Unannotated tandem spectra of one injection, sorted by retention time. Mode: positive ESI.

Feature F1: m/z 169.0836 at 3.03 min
mz,intensity
93.071,13
95.065,8
101.038,14
105.034,11
105.070,10
106.034,8
111.044,11
113.095,15
123.061,13
123.109,13
169.083,100

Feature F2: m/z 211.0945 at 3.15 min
mz,intensity
95.084,9
98.984,19
105.032,39
112.035,6
113.056,7
123.008,13
123.047,7
146.109,9
149.023,7
149.059,98
150.066,18
153.091,8
155.038,9
174.105,12
177.123,8
182.091,5
192.100,10
193.001,8
195.100,22
195.140,8
209.076,4
211.093,100

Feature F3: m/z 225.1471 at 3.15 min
mz,intensity
97.068,16
99.049,14
99.083,11
119.089,10
126.984,8
139.109,15
149.043,12
149.985,10
165.095,11
165.132,10
173.091,10
179.074,14
199.026,13
205.128,10
207.038,10
207.058,11
207.080,13
207.117,14
207.144,47
208.143,9
209.137,19
225.144,100

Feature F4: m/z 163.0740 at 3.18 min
mz,intensity
105.034,13
145.061,9
163.078,100

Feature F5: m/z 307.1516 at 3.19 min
mz,intensity
113.095,6
133.095,6
151.084,5
167.050,7
167.095,6
179.100,8
193.073,5
193.162,5
197.100,5
201.084,6
219.099,6
229.151,5
232.052,7
247.079,4
269.199,6
273.132,6
274.038,7
289.177,5
290.264,7
305.139,12
305.253,7
307.151,100

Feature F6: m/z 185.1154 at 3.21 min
mz,intensity
95.083,7
102.970,3
109.093,7
114.965,4
137.101,5
138.086,7
138.144,3
159.074,3
163.007,2
163.110,12
163.910,4
164.116,4
167.077,5
167.110,9
185.114,100

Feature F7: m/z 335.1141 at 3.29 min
mz,intensity
105.034,34
149.059,8
160.989,8
169.068,5
178.998,5
197.011,13
207.049,10
215.019,4
225.066,4
230.073,100
230.113,4
231.069,16
249.046,8
267.043,12
285.056,26
286.054,5
295.051,6
299.164,5
308.080,5
313.034,4
333.211,5

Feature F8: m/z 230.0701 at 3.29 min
mz,intensity
104.998,6
105.034,100
119.007,10
149.040,11
150.061,26
160.982,31
163.029,25
178.983,6
197.003,23
211.086,5
212.103,16
214.983,16
215.022,36
215.964,8
216.023,7
220.006,10
230.070,28

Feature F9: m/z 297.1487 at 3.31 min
mz,intensity
81.036,47
93.066,31
119.080,35
131.966,35
162.007,43
162.080,31
168.089,35
183.105,32
191.090,38
213.106,38
224.051,34
233.191,38
237.088,49
247.075,58
251.091,51
251.217,34
256.082,41
267.052,33
279.131,100
280.190,38
285.045,35
295.144,88

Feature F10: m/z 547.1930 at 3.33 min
mz,intensity
233.080,11
337.106,100
338.107,15

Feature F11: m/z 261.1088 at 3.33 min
mz,intensity
105.039,25
111.077,28
113.099,28
127.078,28
143.109,33
151.111,25
153.119,47
165.051,28
169.107,24
169.128,28
187.117,32
187.135,53
191.108,32
203.129,26
207.141,59
212.062,22
227.019,21
227.131,52
242.149,28
243.155,100
244.128,36
245.143,33

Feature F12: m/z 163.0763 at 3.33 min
mz,intensity
89.047,64
101.101,31
105.035,100
119.086,49
127.108,70

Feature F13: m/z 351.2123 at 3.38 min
mz,intensity
109.105,7
170.062,6
181.191,6
192.096,6
229.121,6
229.165,7
235.093,26
237.118,6
244.140,6
252.088,7
255.181,7
271.105,7
278.106,7
286.063,7
294.104,8
325.155,8
333.189,8
333.209,7
349.131,7
349.162,31
349.193,29
351.216,100

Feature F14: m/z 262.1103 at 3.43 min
mz,intensity
117.076,12
147.080,38
149.034,23
163.113,29
165.059,20
165.127,24
167.045,47
177.082,27
179.008,39
183.122,31
185.015,41
189.111,27
197.015,27
209.062,23
225.147,27
227.146,36
243.158,24
244.150,22
245.137,17
245.147,26
256.957,23
262.108,100

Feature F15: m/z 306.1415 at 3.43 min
mz,intensity
97.056,33
111.076,40
117.074,26
143.109,40
145.050,24
151.038,31
160.098,60
163.064,43
201.007,36
205.035,41
229.006,48
233.183,50
245.048,26
247.041,24
261.019,56
270.182,28
270.212,34
283.040,95
289.235,26
299.107,28
304.098,30
306.143,100

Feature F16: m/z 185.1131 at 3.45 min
mz,intensity
95.086,19
121.072,20
123.114,32
143.084,30
156.098,19
156.113,25
162.082,10
163.085,26
163.116,100
165.092,24
167.085,16
167.111,19
167.136,16
181.042,33
181.120,27

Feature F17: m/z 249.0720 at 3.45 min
mz,intensity
107.041,33
107.084,42
109.059,15
129.030,44
129.046,100
130.054,37
163.007,25
163.075,26
165.015,23
171.103,41
173.080,17
195.059,33
214.982,30
215.020,24
220.065,43
231.052,25
231.112,25
233.077,21

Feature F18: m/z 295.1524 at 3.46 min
mz,intensity
109.063,5
119.083,4
166.083,6
167.148,4
177.089,4
178.059,4
189.006,5
189.118,4
197.010,5
209.100,6
215.028,6
227.060,6
228.969,5
230.038,4
234.111,5
251.120,6
259.200,4
267.091,5
277.211,8
293.138,19
293.191,6
295.152,100

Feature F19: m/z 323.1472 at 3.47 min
mz,intensity
85.098,4
99.045,5
107.092,3
115.078,4
167.103,3
178.078,3
187.112,4
207.131,5
223.083,5
247.128,3
249.115,3
263.123,3
265.256,3
289.189,3
301.098,5
304.242,4
306.220,5
307.136,4
307.170,3
308.122,3
321.162,14
323.146,100

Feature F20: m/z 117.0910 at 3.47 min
mz,intensity
75.038,11
87.046,13
89.037,14
117.093,100

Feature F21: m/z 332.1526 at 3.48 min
mz,intensity
111.044,10
137.064,11
149.062,100
150.064,32
151.099,16
154.087,9
179.086,11
182.106,10
190.114,12
203.044,13
227.063,13
247.048,9
253.060,18
253.124,10
273.111,9
285.110,9
287.124,18
294.202,10
299.111,12
312.138,11
313.105,24
330.220,10

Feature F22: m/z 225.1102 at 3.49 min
mz,intensity
91.057,5
93.066,3
101.056,4
105.031,5
119.072,3
127.040,3
133.103,4
135.121,4
151.104,4
153.095,3
161.105,5
179.111,7
189.095,3
205.097,3
207.075,3
207.141,7
208.145,4
209.198,3
216.032,3
221.095,3
223.076,3
225.109,100

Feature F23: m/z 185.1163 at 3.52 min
mz,intensity
91.055,63
93.035,57
93.069,78
111.114,65
125.078,44
133.078,51
135.041,94
139.091,59
139.114,56
145.095,40
149.058,93
163.104,66
167.065,93
167.105,100
181.118,67

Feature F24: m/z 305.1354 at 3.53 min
mz,intensity
89.030,20
119.088,24
121.023,25
153.114,23
169.087,19
181.153,23
204.147,25
204.977,23
215.145,29
217.079,20
236.125,19
261.095,56
263.046,25
268.151,18
269.217,29
270.079,26
279.054,19
287.181,58
289.129,25
292.053,24
303.053,22
305.139,100

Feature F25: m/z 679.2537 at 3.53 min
mz,intensity
335.181,4
337.100,56
338.103,17
363.185,5
365.136,100
366.140,14

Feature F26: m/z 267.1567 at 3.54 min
mz,intensity
107.085,37
124.048,40
127.078,25
145.083,42
169.050,100
170.063,46
187.097,65
193.033,33
193.077,26
205.157,31
207.089,21
207.140,34
209.119,34
210.126,51
217.092,26
233.158,22
242.941,22
243.079,29
245.049,35
249.133,69
251.147,22
265.146,40

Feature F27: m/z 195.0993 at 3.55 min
mz,intensity
95.085,6
122.086,8
123.088,3
125.028,20
135.028,10
162.054,4
168.102,10
177.100,7
177.128,10
195.099,100

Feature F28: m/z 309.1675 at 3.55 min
mz,intensity
109.993,58
111.068,47
125.097,43
127.070,42
137.087,60
163.077,49
173.104,52
190.127,52
193.136,69
195.133,50
225.114,43
231.137,46
262.122,45
265.029,56
269.093,42
275.112,72
286.098,50
293.186,100
293.224,81
303.080,47
307.143,51
307.195,79

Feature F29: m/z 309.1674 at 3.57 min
mz,intensity
119.093,33
127.071,36
148.094,32
155.081,33
157.107,43
165.104,43
174.094,37
188.114,33
189.072,40
210.068,35
232.052,36
257.146,33
265.168,49
275.158,52
289.200,39
291.162,58
293.167,39
293.215,71
307.068,35
307.126,36
307.157,100
307.191,43

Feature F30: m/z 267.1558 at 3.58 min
mz,intensity
151.077,5
160.995,4
164.000,4
173.058,2
173.104,5
183.090,5
185.030,4
193.035,4
204.996,5
205.097,2
209.107,5
221.159,3
222.116,5
233.128,5
233.176,4
243.093,8
249.106,4
249.152,8
251.232,5
265.139,8
265.162,6
267.154,100

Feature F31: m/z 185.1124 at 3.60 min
mz,intensity
85.025,65
97.060,41
101.078,14
111.046,58
119.122,16
123.043,35
123.117,58
125.088,69
145.110,100
145.955,25
149.088,28
163.100,90
167.109,42
170.061,53

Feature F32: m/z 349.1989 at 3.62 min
mz,intensity
149.104,4
151.092,4
161.096,5
174.122,5
183.106,4
221.003,5
229.142,6
253.001,4
266.221,5
269.165,5
275.163,5
286.210,4
293.058,4
293.127,4
311.220,4
313.188,4
331.187,4
333.127,5
347.152,5
347.174,5
347.223,4
349.195,100

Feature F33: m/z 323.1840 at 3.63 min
mz,intensity
123.045,66
139.077,34
163.047,31
163.118,31
169.118,29
170.113,30
171.142,40
180.152,42
276.308,28
281.119,30
283.209,34
288.161,30
293.143,31
293.197,28
305.171,30
306.070,33
306.123,29
307.148,29
307.184,43
321.095,43
321.139,100
321.176,81

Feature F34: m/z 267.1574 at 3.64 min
mz,intensity
164.053,32
173.122,26
180.068,36
187.161,20
189.166,34
195.963,23
206.082,15
213.149,43
221.152,46
224.067,18
225.091,32
233.121,24
233.152,17
238.878,17
249.109,21
249.139,100
249.192,32
251.091,33
251.131,23
251.156,32
257.060,27

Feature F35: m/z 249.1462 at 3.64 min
mz,intensity
103.048,7
145.067,9
165.067,6
174.092,11
179.068,6
187.133,7
189.138,6
190.125,5
209.108,6
211.097,5
215.021,8
225.033,5
231.156,10
245.991,2
247.077,8
249.144,100

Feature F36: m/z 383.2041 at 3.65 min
mz,intensity
164.111,19
167.031,16
183.103,15
193.121,15
219.127,25
224.166,16
226.109,28
229.129,22
239.121,15
243.132,26
265.100,15
267.148,21
281.141,19
321.092,15
349.179,20
363.201,19
366.183,19
367.268,26
381.100,15
381.195,83
381.236,31
383.203,100

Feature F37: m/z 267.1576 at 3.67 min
mz,intensity
93.066,54
99.041,65
105.067,57
109.101,65
110.104,48
149.133,58
166.098,45
167.095,60
170.097,66
179.182,55
203.139,39
203.169,52
207.139,54
210.159,84
222.234,34
238.115,40
245.049,48
246.011,100
250.143,47
251.073,56
251.169,64
251.198,57

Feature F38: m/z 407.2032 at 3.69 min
mz,intensity
97.104,15
99.042,16
123.110,10
134.997,15
179.058,12
197.048,10
233.068,21
233.122,10
234.096,10
237.062,10
251.124,21
262.088,10
277.080,15
318.166,12
325.060,11
373.198,10
387.224,10
388.198,10
389.182,15
405.191,46
405.227,18
407.205,100

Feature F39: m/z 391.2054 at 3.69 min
mz,intensity
139.076,6
163.073,6
163.137,5
179.036,6
224.125,5
227.131,9
239.140,7
242.007,5
245.141,8
249.135,9
251.071,6
251.091,6
310.070,5
335.132,6
347.156,6
371.117,6
373.177,22
375.226,6
389.138,6
389.177,8
389.247,100
391.201,38

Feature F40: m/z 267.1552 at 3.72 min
mz,intensity
91.055,8
127.080,8
135.124,10
145.010,5
175.098,7
179.108,12
201.040,6
206.168,7
207.141,9
221.133,11
229.130,7
235.100,12
237.089,5
241.152,4
247.058,2
249.134,4
249.178,9
251.127,7
251.205,7
252.183,5
265.147,8
267.156,100

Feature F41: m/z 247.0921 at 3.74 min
mz,intensity
95.082,89
124.075,100
124.089,84
163.070,72
170.128,57
185.137,34
191.064,95
197.007,27
201.938,70
211.142,78
211.175,30

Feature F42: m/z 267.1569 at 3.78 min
mz,intensity
109.099,8
113.058,7
119.080,8
163.119,6
163.144,7
171.047,7
172.086,6
181.082,2
191.139,3
199.018,6
231.134,5
233.095,8
247.085,4
248.070,6
248.096,6
249.108,4
249.144,12
250.149,6
256.060,7
265.131,5
267.156,100

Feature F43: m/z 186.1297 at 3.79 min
mz,intensity
123.090,18
139.112,25
140.109,12
144.139,8
149.133,24
163.114,58
164.117,27
169.129,20
181.090,19
181.119,27
186.129,100

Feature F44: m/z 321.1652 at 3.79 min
mz,intensity
123.118,7
171.076,8
176.111,9
177.093,7
190.057,9
194.078,7
202.087,8
203.064,8
218.090,6
221.132,5
241.135,7
243.145,9
261.100,6
277.144,5
277.179,7
289.052,8
303.112,7
305.154,6
319.148,25
319.199,7
319.223,13
321.164,100

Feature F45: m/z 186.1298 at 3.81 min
mz,intensity
95.084,11
97.095,12
109.090,14
123.115,10
127.091,22
128.946,10
161.954,5
163.014,20
163.113,58
169.853,14
181.125,47
186.131,100

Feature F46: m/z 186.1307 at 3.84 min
mz,intensity
107.019,22
107.087,16
110.869,15
121.070,14
121.104,15
125.099,23
139.097,15
143.110,17
145.101,15
163.092,19
163.117,100
164.115,20
169.126,5
181.134,12

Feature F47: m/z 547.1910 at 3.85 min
mz,intensity
233.078,21
335.186,9
337.016,5
337.059,13
337.105,100
338.109,26

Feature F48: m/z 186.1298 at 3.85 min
mz,intensity
123.082,8
139.074,15
144.958,4
145.107,11
157.115,11
163.114,100
164.117,22
167.107,22
181.030,18
181.090,8
181.130,23
182.133,14

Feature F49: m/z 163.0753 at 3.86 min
mz,intensity
105.035,15
131.042,9
137.061,7
163.078,100

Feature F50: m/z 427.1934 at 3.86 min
mz,intensity
133.066,9
133.088,9
149.105,7
163.068,9
167.106,8
169.056,8
187.088,7
198.189,7
201.118,7
209.078,11
213.136,11
227.170,9
237.116,8
243.127,8
245.050,8
261.127,7
315.138,7
409.225,7
425.145,7
425.184,19
425.221,24
427.194,100

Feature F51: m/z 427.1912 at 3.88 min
mz,intensity
133.086,10
143.102,6
145.092,7
165.068,6
167.041,6
170.083,6
177.087,6
197.093,7
209.078,11
213.130,6
245.147,6
265.103,9
284.066,6
287.080,7
293.083,6
314.054,6
392.220,6
409.224,9
425.158,9
425.219,35
425.261,22
427.190,100

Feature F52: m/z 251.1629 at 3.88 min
mz,intensity
105.070,7
121.090,3
125.095,6
147.119,6
163.098,8
165.119,6
169.085,4
173.104,6
191.104,9
193.120,7
197.189,6
204.169,5
211.089,7
214.080,5
233.160,7
237.090,7
241.044,4
251.160,100

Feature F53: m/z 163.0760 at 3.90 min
mz,intensity
89.064,53
105.034,100
123.948,47

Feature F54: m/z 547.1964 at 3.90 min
mz,intensity
233.080,12
337.105,100
338.065,5
338.111,25

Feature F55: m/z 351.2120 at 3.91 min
mz,intensity
85.031,5
99.047,6
149.060,5
160.991,5
163.105,6
164.108,6
183.108,5
189.120,5
193.151,6
229.159,5
233.114,5
237.084,5
251.131,5
259.063,6
267.098,5
314.241,6
316.185,15
335.184,6
335.219,5
349.150,21
349.200,42
351.209,100

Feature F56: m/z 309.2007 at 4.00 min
mz,intensity
149.060,8
167.077,9
167.110,8
169.100,9
208.157,8
209.155,12
227.079,12
227.130,8
227.164,11
241.042,11
243.081,9
269.067,8
271.122,8
274.171,8
277.179,9
291.195,18
292.073,11
292.151,12
297.091,9
307.182,41
307.220,8
309.199,100

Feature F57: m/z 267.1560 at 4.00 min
mz,intensity
81.034,8
81.070,9
83.050,6
105.033,8
128.929,6
149.085,6
149.110,8
163.110,7
165.097,8
174.072,9
192.067,8
194.122,9
207.133,7
209.115,7
229.076,9
231.185,7
233.108,6
239.130,9
249.119,6
253.019,15
265.113,7
267.155,100

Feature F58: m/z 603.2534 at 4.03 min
mz,intensity
261.106,20
262.113,6
365.134,100
365.197,4
366.141,22

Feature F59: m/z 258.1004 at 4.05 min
mz,intensity
105.033,66
114.960,19
129.093,13
152.037,17
160.997,27
163.079,100
164.037,20
164.080,39
165.086,16
168.086,13
178.940,16
179.000,17
189.043,16
193.192,15
197.014,34
199.131,17
209.071,13
215.028,24
221.165,18
239.000,13
250.080,18
258.099,28

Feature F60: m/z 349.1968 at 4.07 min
mz,intensity
95.087,7
99.044,5
105.034,4
158.798,4
170.070,6
197.138,4
215.012,5
227.054,3
245.067,8
250.898,4
256.145,5
262.103,4
275.177,4
278.205,4
289.193,4
291.149,4
296.035,4
297.155,4
347.124,4
347.187,11
347.288,4
349.192,100

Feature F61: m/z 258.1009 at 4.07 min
mz,intensity
99.047,11
105.033,24
117.093,16
124.091,10
136.068,14
160.990,25
162.003,25
163.041,16
163.069,30
164.078,14
179.998,14
187.166,15
191.176,12
196.989,11
197.012,36
200.998,11
215.021,100
237.033,11
239.143,15
239.159,16
240.138,14
255.033,11

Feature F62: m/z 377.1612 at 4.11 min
mz,intensity
155.093,11
173.037,10
176.144,10
179.003,17
179.962,10
191.054,15
191.107,9
197.007,26
209.078,10
209.126,10
215.025,27
255.065,11
258.059,12
258.104,100
259.103,21
277.074,14
295.087,33
313.097,22
314.103,15
343.214,10
358.178,10
375.157,11

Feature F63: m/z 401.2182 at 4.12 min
mz,intensity
111.082,14
157.083,18
164.047,16
167.147,19
178.096,28
189.054,16
197.092,17
213.109,24
227.077,17
227.124,15
228.125,24
229.142,14
241.143,14
262.115,19
279.115,21
291.188,15
295.089,16
318.201,14
359.200,15
383.243,14
399.302,33
401.216,100

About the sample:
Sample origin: Homo sapiens
Instrument: maXis
Extract: 80% methanol
Method: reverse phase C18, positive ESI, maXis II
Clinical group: deceased
Material: skin swab
Treatment: decomposition of donor body outdoors
Dataset: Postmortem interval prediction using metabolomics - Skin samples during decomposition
